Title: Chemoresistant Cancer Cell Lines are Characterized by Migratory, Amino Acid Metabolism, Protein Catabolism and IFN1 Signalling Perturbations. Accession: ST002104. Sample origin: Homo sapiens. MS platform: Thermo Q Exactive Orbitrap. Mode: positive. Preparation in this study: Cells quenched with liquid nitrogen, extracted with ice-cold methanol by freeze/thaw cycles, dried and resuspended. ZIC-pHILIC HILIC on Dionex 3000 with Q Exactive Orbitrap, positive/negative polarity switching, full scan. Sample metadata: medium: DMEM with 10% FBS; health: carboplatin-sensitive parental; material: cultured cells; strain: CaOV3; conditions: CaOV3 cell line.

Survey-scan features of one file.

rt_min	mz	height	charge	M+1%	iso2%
2.97	212.0952	4.0e7	1	8	6
3.00	884.5431	1.1e7	1	63	-
3.01	838.5580	1.3e7	1	51	-
3.03	492.3241	4.0e7	1	33	6
3.03	475.2973	7.5e6	1	32	-
3.07	1194.8198	2.4e7	1	78	35
3.07	934.6407	1.1e7	1	53	16
3.10	369.2999	3.8e7	1	23	4
3.12	680.4791	1.8e8	1	48	12
3.12	750.4063	4.9e7	1	48	54
3.12	663.4536	4.6e7	1	47	11
3.12	386.3266	2.7e7	1	20	4
3.12	351.2893	1.2e7	1	25	-
3.12	473.3182	8.6e6	1	34	-
3.12	1070.7565	7.4e6	1	87	25
3.13	149.0231	2.2e7	-	-	-
3.13	490.3450	1.1e7	1	32	-
3.15	391.2842	1.8e8	1	28	-
3.15	742.6370	3.3e7	1	50	9
3.16	741.6395	9.2e6	-	-	-
3.18	832.5844	1.7e7	1	45	-
3.19	780.5517	1.3e7	-	-	-
3.21	714.6051	4.3e7	1	43	10
3.21	808.5837	3.8e7	1	51	-
3.21	756.5526	3.0e7	-	-	-
3.21	806.5684	2.4e7	1	52	-
3.21	338.3417	2.2e7	-	-	-
3.21	836.6140	1.0e7	1	46	-
3.22	782.5682	3.4e7	-	-	-
3.22	810.5993	2.9e7	1	51	-
3.22	713.6083	1.1e7	-	-	-
3.24	834.5992	1.6e7	1	53	-
3.24	792.5915	9.8e6	-	-	-
3.25	759.5718	8.1e7	-	-	-
3.25	704.5215	3.8e7	1	45	-
3.25	376.3420	1.6e7	-	-	-
3.25	746.5642	8.9e6	-	-	-
3.27	784.5838	6.4e7	1	45	-
3.27	730.5377	6.0e7	1	44	-
3.27	783.5716	1.7e7	-	-	-
3.27	757.5559	1.4e7	-	-	-
3.27	772.5800	9.0e6	1	42	-
3.28	794.6068	1.2e7	-	-	-
3.33	732.5532	1.9e8	1	44	-
3.33	758.5683	1.7e8	-	-	-
3.33	718.5791	1.4e7	-	-	-
3.33	678.5014	9.3e6	-	-	-
3.34	706.5367	3.2e7	1	41	-
3.34	390.3212	1.4e7	-	-	-
3.37	786.5996	1.5e8	-	-	-
3.37	734.5624	2.8e7	-	-	-
3.37	812.6143	2.3e7	-	-	-
3.37	279.1590	1.5e7	1	20	-
3.37	348.3108	1.2e7	-	-	-
3.37	701.5583	8.4e6	1	55	-
3.37	87.4001	7.7e6	-	-	-
3.39	393.2859	1.4e8	1	25	3
3.39	376.2590	2.6e7	-	-	-
3.42	404.3369	3.2e7	-	-	-
3.42	813.6181	1.1e7	-	-	-
3.46	387.3103	2.9e8	1	26	5
3.46	405.3407	8.6e6	-	-	-
3.48	409.2926	9.7e6	1	30	-
3.49	760.5836	2.1e8	1	49	-
3.49	787.6032	7.2e7	-	-	-
3.49	686.5737	4.7e7	1	45	12
3.49	703.5742	2.0e7	-	-	-
3.49	744.5962	1.5e7	-	-	-
3.49	685.5770	1.2e7	-	-	-
3.52	716.5584	7.6e6	-	-	-
3.54	290.1419	1.5e7	1	20	-
3.55	788.6097	2.6e7	1	30	-
3.57	814.6277	1.1e7	1	45	-
3.58	770.6106	7.7e6	1	54	-
3.60	428.3733	5.8e7	-	-	-
3.60	454.3893	4.4e7	1	31	10
3.60	762.5908	2.6e7	-	-	-
3.60	452.3737	1.7e7	1	29	-
3.63	367.1320	6.4e8	1	19	4
3.64	704.5772	9.4e6	-	-	-
3.70	424.3421	2.6e7	-	-	-
3.70	429.3769	1.8e7	1	17	-
3.72	427.3612	9.5e7	-	-	-
3.76	426.3578	3.3e8	-	-	-
3.76	522.3558	2.2e7	-	-	-
3.78	746.6043	1.4e7	-	-	-
3.78	228.1958	8.2e6	-	-	-
3.79	400.3421	2.2e8	1	26	4
3.79	207.1592	1.2e8	1	13	2
3.79	224.1857	9.2e7	1	11	-
3.79	399.3299	1.5e7	-	-	-
3.83	496.3401	1.8e7	-	-	-
3.86	494.3248	1.3e7	1	32	-
3.87	335.1059	2.0e8	1	19	4
3.87	352.1325	8.4e7	1	20	4
3.87	176.0706	2.4e7	1	12	-
3.87	357.0878	8.6e6	1	24	-
3.89	160.0427	6.8e7	1	6	5
3.90	425.3453	7.3e6	-	-	-
3.92	398.3264	6.0e7	-	-	-
